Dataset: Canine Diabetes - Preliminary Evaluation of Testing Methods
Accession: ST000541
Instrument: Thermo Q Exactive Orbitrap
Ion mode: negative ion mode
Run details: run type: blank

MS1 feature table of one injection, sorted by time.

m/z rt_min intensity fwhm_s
177.0779 13.80 2.8e4 1
194.9735 13.80 2.4e4 1
137.0468 13.80 2.1e4 1
190.9470 13.80 1.9e4 10
528.0991 13.81 2.1e4 1
197.9630 13.81 2.0e4 5
96.9693 13.82 8.9e4 38
749.5715 13.82 2.0e4 3
210.8210 13.82 2.0e4 9
150.0308 13.82 3.6e4 3
179.0571 13.82 2.9e4 1
205.9371 13.82 2.5e4 1
151.0625 13.82 2.1e4 2
129.0307 13.82 2.1e4 2
250.8869 13.83 2.1e4 1
825.5493 13.83 2.3e4 5
812.5815 13.84 2.2e4 3
96.0087 13.84 2.3e4 6
116.0353 13.84 2.3e4 3
88.0035 13.84 1.0e5 7
84.0085 13.84 7.0e4 4
175.0623 13.84 6.8e4 5
113.0355 13.84 6.5e4 4
124.0277 13.84 4.2e4 1
183.9342 13.84 4.0e4 5
72.9925 13.84 3.8e4 2
191.0572 13.84 3.4e4 7
189.0781 13.84 3.4e4 3
155.0462 13.84 3.3e4 5
162.0672 13.84 3.2e4 4
202.0734 13.84 2.9e4 5
168.0777 13.84 2.8e4 1
86.0244 13.84 1.9e4 4
102.0194 13.85 2.1e4 2
255.8220 13.85 2.0e4 2
135.0201 13.86 2.5e4 3
137.0355 13.86 2.3e4 2
299.9189 13.86 4.9e4 109
150.8894 13.86 1.9e4 2
143.0460 13.87 2.2e4 3
161.0831 13.87 2.0e4 4
96.0327 13.88 2.0e4 1
89.0142 13.88 3.0e4 2
90.0094 13.88 1.2e5 1
80.0249 13.88 6.2e4 3
98.0356 13.88 4.0e4 4
313.2382 13.88 2.8e4 3
160.0515 13.88 2.3e4 4
229.9159 13.88 2.1e4 2
112.0516 13.88 2.0e4 1
93.0283 13.88 2.0e4 2
167.0373 13.89 3.2e4 3
166.0399 13.89 3.6e4 3
176.8592 13.89 2.3e4 2
747.5655 13.90 1.1e5 118
211.0463 13.90 2.7e4 3
433.1024 13.90 2.3e4 2
297.2432 13.90 2.2e4 2
243.1962 13.90 2.3e4 2
160.0628 13.91 3.1e4 2
90.9815 13.91 2.8e4 2
202.0733 13.91 2.7e4 1
194.9735 13.91 2.4e4 1
173.0467 13.91 2.0e4 2
187.0623 13.91 2.0e4 2
177.0780 13.91 3.4e4 2
135.0311 13.91 3.0e4 3
154.0622 13.91 2.8e4 7
99.0199 13.91 2.8e4 1
138.0672 13.91 2.6e4 2
205.9369 13.91 2.5e4 1
146.0724 13.91 2.2e4 2
103.9368 13.92 1.9e4 1
233.1544 13.93 2.7e4 2
509.1239 13.93 5.4e4 117
138.8601 13.93 2.2e4 3
116.8959 13.94 7.6e4 5
160.0517 13.94 4.8e4 1
189.0781 13.94 4.7e4 1
144.0566 13.94 4.7e4 1
184.0628 13.94 4.6e4 1
133.0407 13.94 4.5e4 1
198.0783 13.94 4.4e4 1
202.0731 13.94 4.3e4 1
166.0621 13.94 3.9e4 1
161.0833 13.94 3.8e4 1
173.0467 13.94 3.7e4 1
187.0622 13.94 3.4e4 1
155.0364 13.94 3.3e4 1
188.0579 13.94 3.1e4 1
135.0310 13.94 3.1e4 1
156.0568 13.94 3.0e4 1
159.0311 13.94 2.8e4 1
132.0205 13.94 2.8e4 1
169.0518 13.94 2.7e4 2
146.0472 13.94 2.5e4 1
131.0444 13.94 2.4e4 1
137.0468 13.94 2.3e4 1
191.0934 13.94 2.3e4 2
183.0675 13.94 2.3e4 2
182.0568 13.94 2.2e4 6
216.0889 13.94 2.0e4 2
176.0578 13.94 1.9e4 1
199.0738 13.94 1.9e4 1
196.0726 13.94 1.9e4 1
185.0829 13.94 1.9e4 1
271.2279 13.95 3.4e4 2
84.0086 13.96 6.1e4 1
72.9925 13.96 4.1e4 1
229.9158 13.96 3.0e4 2
96.0087 13.96 2.2e4 4
171.9107 13.96 2.1e4 2
118.9233 13.97 5.0e4 2
267.1600 13.97 2.8e4 2
193.0729 13.97 2.4e4 3
748.5690 13.97 4.6e4 99
257.1310 13.98 2.9e4 2
264.8588 13.99 2.5e4 5
150.9163 13.99 5.2e4 269
291.1599 14.00 4.4e4 4
116.9624 14.00 8.4e4 15
212.9106 14.01 7.6e4 165
257.9189 14.01 1.9e4 5
146.0723 14.02 3.1e4 6
159.0310 14.02 2.5e4 4
200.0578 14.02 2.2e4 1
539.1292 14.02 2.5e4 5
151.0624 14.04 2.5e4 4
90.9806 14.05 3.6e4 8
170.0471 14.05 2.4e4 3
152.9159 14.05 2.2e4 2
183.9341 14.05 4.5e4 1
141.0305 14.05 4.0e4 2
290.8534 14.05 4.0e4 55
146.0359 14.05 3.9e4 1
137.0355 14.05 3.7e4 2
155.0461 14.05 3.7e4 1
131.0444 14.05 3.4e4 4
144.0315 14.05 3.2e4 3
143.0461 14.05 2.9e4 1
141.0207 14.05 2.8e4 1
161.0832 14.05 2.5e4 2
128.0354 14.05 2.5e4 6
193.0728 14.05 2.5e4 1
116.0353 14.05 2.4e4 2
141.0669 14.05 2.3e4 1
178.0620 14.05 2.2e4 2
110.0249 14.05 2.2e4 1
153.0304 14.05 2.1e4 2
210.0784 14.05 2.0e4 4
112.0404 14.05 2.0e4 2
168.0413 14.05 1.9e4 1
112.9986 14.08 7.5e4 26
170.0472 14.08 2.5e4 3
137.0468 14.08 2.5e4 4
182.0472 14.08 1.9e4 1
125.9289 14.08 3.3e4 5
129.0306 14.08 2.7e4 3
183.9343 14.08 2.4e4 1
229.9158 14.08 2.4e4 1
132.0311 14.08 1.9e4 1
291.1600 14.09 4.3e4 3
94.0042 14.10 2.3e4 5
147.0310 14.11 3.0e4 3
818.5362 14.11 2.5e4 1
135.0677 14.11 2.4e4 6
124.0153 14.11 2.0e4 2
90.9331 14.11 6.7e4 178
135.9025 14.11 2.8e4 63
171.9104 14.12 2.1e4 4
247.1702 14.12 3.1e4 2
299.2588 14.13 6.2e4 3
154.0621 14.14 3.0e4 4
361.2050 14.15 8.9e4 3
199.8508 14.15 7.4e4 174
538.1269 14.15 4.9e4 88
191.9308 14.15 1.9e4 4
120.9965 14.16 5.0e4 3
179.0573 14.16 2.8e4 4
108.0567 14.16 2.6e4 3
84.0198 14.16 2.3e4 4
141.0206 14.16 1.9e4 2
95.0248 14.16 1.0e5 10
205.9370 14.16 3.1e4 1
169.0518 14.17 2.9e4 8
285.2432 14.17 1.9e4 1
271.2277 14.18 5.2e4 3
239.0593 14.18 2.0e4 3
291.1601 14.19 2.5e4 4
182.0473 14.19 2.3e4 2
117.0288 14.19 2.1e4 5
170.0470 14.19 2.7e4 5
108.0395 14.19 1.9e4 5
116.9612 14.20 8.9e4 2
123.0315 14.20 2.0e4 2
168.9892 14.20 2.2e4 3
812.5820 14.21 2.8e4 2
119.9241 14.21 3.2e4 51
824.5440 14.22 3.5e4 30
193.9323 14.22 2.7e4 5
881.6088 14.22 2.2e4 2
162.8422 14.22 1.9e4 2
110.0440 14.22 1.9e4 2
147.0311 14.23 4.1e4 1
141.0206 14.23 3.1e4 3
161.0831 14.23 2.9e4 7
112.0516 14.23 2.7e4 4
93.0202 14.23 2.4e4 2
200.0939 14.23 2.0e4 3
116.9620 14.23 8.8e4 2
745.5501 14.23 6.9e4 41
340.8587 14.23 2.8e4 2
135.0676 14.23 2.7e4 5
183.0674 14.23 2.1e4 2
168.0776 14.23 2.1e4 3
83.9300 14.24 2.0e4 6
214.0733 14.24 2.1e4 3
316.7789 14.24 2.4e4 3
98.9388 14.26 1.2e5 2
116.8948 14.26 9.4e4 7
257.8576 14.26 4.8e4 92
145.9313 14.27 4.7e4 2
96.0087 14.27 2.8e4 3
172.0280 14.27 2.0e4 2
326.1874 14.27 3.4e4 16
116.9617 14.28 9.5e4 5
130.8778 14.28 3.0e4 3
98.9389 14.29 1.3e5 1
510.1266 14.30 2.5e4 5
165.9057 14.30 2.0e4 1
773.5812 14.31 2.4e4 7
96.0564 14.31 2.4e4 3
293.1786 14.32 9.0e4 9
882.6190 14.32 1.9e4 3
136.9096 14.32 2.6e4 8
84.0200 14.32 2.1e4 2
121.0043 14.32 2.5e4 10
299.2589 14.34 1.2e5 2
816.5232 14.34 2.9e4 2
108.0396 14.34 2.1e4 3
135.9024 14.34 2.4e4 1
825.5487 14.35 1.9e4 8
792.5332 14.35 2.7e4 3
102.9376 14.35 2.5e4 4
174.0422 14.37 2.1e4 1
126.0196 14.37 2.8e4 2
116.0353 14.37 2.6e4 2
132.0315 14.37 2.4e4 2
165.9349 14.38 2.0e4 1
72.9925 14.38 2.5e4 1
168.0414 14.38 1.9e4 1
202.9289 14.38 1.9e4 1
896.5613 14.39 2.1e4 5
117.0458 14.40 2.6e4 4
193.0729 14.40 2.0e4 4
134.0473 14.40 2.2e4 2
167.0362 14.40 2.2e4 4
921.5665 14.40 2.0e4 5
150.9344 14.41 2.6e4 8
96.0564 14.41 2.8e4 2
176.8591 14.41 2.8e4 2
138.0309 14.42 2.0e4 3
162.8423 14.42 2.5e4 2
93.0203 14.42 2.5e4 3
119.0487 14.42 2.3e4 2
176.0465 14.42 1.9e4 1
152.0464 14.43 5.7e4 32
187.0624 14.43 3.7e4 3
128.9285 14.43 3.7e4 87
154.0622 14.43 3.2e4 4
137.0355 14.43 3.1e4 2
870.5490 14.43 2.6e4 12
216.0889 14.43 2.4e4 2
168.0777 14.43 2.1e4 1
132.0319 14.43 2.0e4 2
176.8432 14.43 2.0e4 2
161.0831 14.43 3.6e4 3
135.9026 14.43 2.8e4 6
108.0566 14.43 2.7e4 4
225.0892 14.43 2.5e4 2
117.0287 14.43 2.5e4 2
175.8872 14.43 2.2e4 1
204.0890 14.43 1.9e4 4
840.5794 14.43 2.8e4 2
200.8508 14.43 2.4e4 3
200.8589 14.44 2.4e4 10
164.0580 14.45 2.6e4 2
367.2464 14.45 2.4e4 2
215.8567 14.45 2.2e4 4
188.0577 14.46 4.0e4 2
90.9805 14.46 3.2e4 7
146.0472 14.46 2.9e4 4
200.0577 14.46 2.1e4 2
108.0566 14.47 2.4e4 2
881.6109 14.47 2.3e4 1
93.0203 14.48 2.2e4 3
816.5266 14.50 4.6e4 13
288.9409 14.50 2.7e4 2
286.9437 14.51 2.3e4 1
539.1293 14.51 2.2e4 3
100.0037 14.51 1.3e5 1
98.0244 14.51 8.7e4 1
84.0086 14.51 8.1e4 1
113.0354 14.51 7.6e4 1
72.9925 14.51 7.5e4 2
114.0196 14.51 7.2e4 1
99.0198 14.51 6.2e4 2
75.0082 14.51 4.8e4 3
96.0087 14.51 4.6e4 2
153.0306 14.51 4.0e4 1
141.0305 14.51 3.8e4 2
86.0243 14.51 3.7e4 2
115.0147 14.51 2.9e4 1
87.0195 14.51 2.8e4 1
110.0248 14.51 2.8e4 6
143.0459 14.51 2.6e4 2
116.0352 14.51 2.4e4 2
116.7954 14.51 2.0e4 4
138.0309 14.51 2.4e4 3
219.8536 14.52 2.8e4 9
117.0604 14.52 2.7e4 1
792.5338 14.52 2.4e4 7
135.9026 14.52 2.7e4 5
841.5793 14.52 2.1e4 2
163.9313 14.52 2.1e4 2
269.2119 14.52 2.0e4 2
172.8706 14.53 2.0e4 2
132.0204 14.53 3.9e4 2
174.0784 14.53 2.7e4 3
168.0777 14.53 2.3e4 2
108.0396 14.53 2.3e4 2
112.0516 14.53 2.2e4 4
124.0152 14.53 2.1e4 3
178.0621 14.54 2.4e4 3
112.9986 14.54 7.7e4 19
211.0735 14.54 2.1e4 3
90.9814 14.55 2.8e4 5
850.5602 14.56 2.7e4 7
177.0416 14.56 2.7e4 2
881.6105 14.56 2.2e4 5
160.8420 14.57 1.9e4 3
98.9389 14.58 1.3e5 47
182.9502 14.58 2.7e4 7
904.5358 14.58 2.1e4 9
213.0891 14.59 2.8e4 1
806.5854 14.59 2.6e4 2
116.9617 14.59 1.0e5 18
295.2277 14.59 2.3e4 2
117.0288 14.60 2.2e4 3
922.5779 14.60 3.2e4 19
842.5421 14.60 2.6e4 2
212.9790 14.60 2.4e4 2
115.0147 14.60 1.9e4 2
812.5809 14.61 2.6e4 2
146.0552 14.62 2.8e4 2
132.0205 14.62 3.3e4 2
117.0458 14.62 2.7e4 1
137.0355 14.62 2.7e4 4
800.5448 14.62 2.2e4 2
162.0780 14.62 2.1e4 2
120.0441 14.62 2.0e4 2
182.0566 14.62 2.0e4 2
141.0206 14.63 3.2e4 3
850.5604 14.63 2.8e4 3
183.0673 14.63 2.5e4 1
130.0284 14.63 2.4e4 1
118.0045 14.63 2.2e4 2
127.8972 14.63 1.9e4 5
146.0723 14.63 3.2e4 2
119.0487 14.63 2.6e4 2
165.0781 14.63 4.3e4 10
108.0395 14.64 3.4e4 3
225.0893 14.64 2.8e4 8
568.3622 14.64 2.4e4 4
172.0280 14.64 2.0e4 3
164.0828 14.65 2.0e4 4
167.0573 14.65 2.0e4 2
151.0624 14.65 4.2e4 3
90.9801 14.65 3.4e4 15
137.0468 14.65 3.4e4 6
112.0517 14.65 3.1e4 2
177.0417 14.65 2.9e4 3
135.0565 14.65 2.8e4 5
108.0566 14.65 2.5e4 5
123.0314 14.65 2.5e4 7
121.0599 14.65 2.3e4 4
199.0737 14.65 2.3e4 4
833.6102 14.66 9.3e4 96
147.0310 14.66 4.4e4 4
135.0677 14.66 3.6e4 5
213.0894 14.66 2.4e4 4
216.0888 14.66 2.3e4 2
185.0830 14.66 2.0e4 5
223.0735 14.66 1.9e4 3
879.5955 14.67 2.6e4 3
176.8592 14.68 2.6e4 2
141.0304 14.69 4.4e4 1
155.0461 14.69 3.7e4 3
144.0315 14.69 3.1e4 4
182.0472 14.69 2.8e4 1
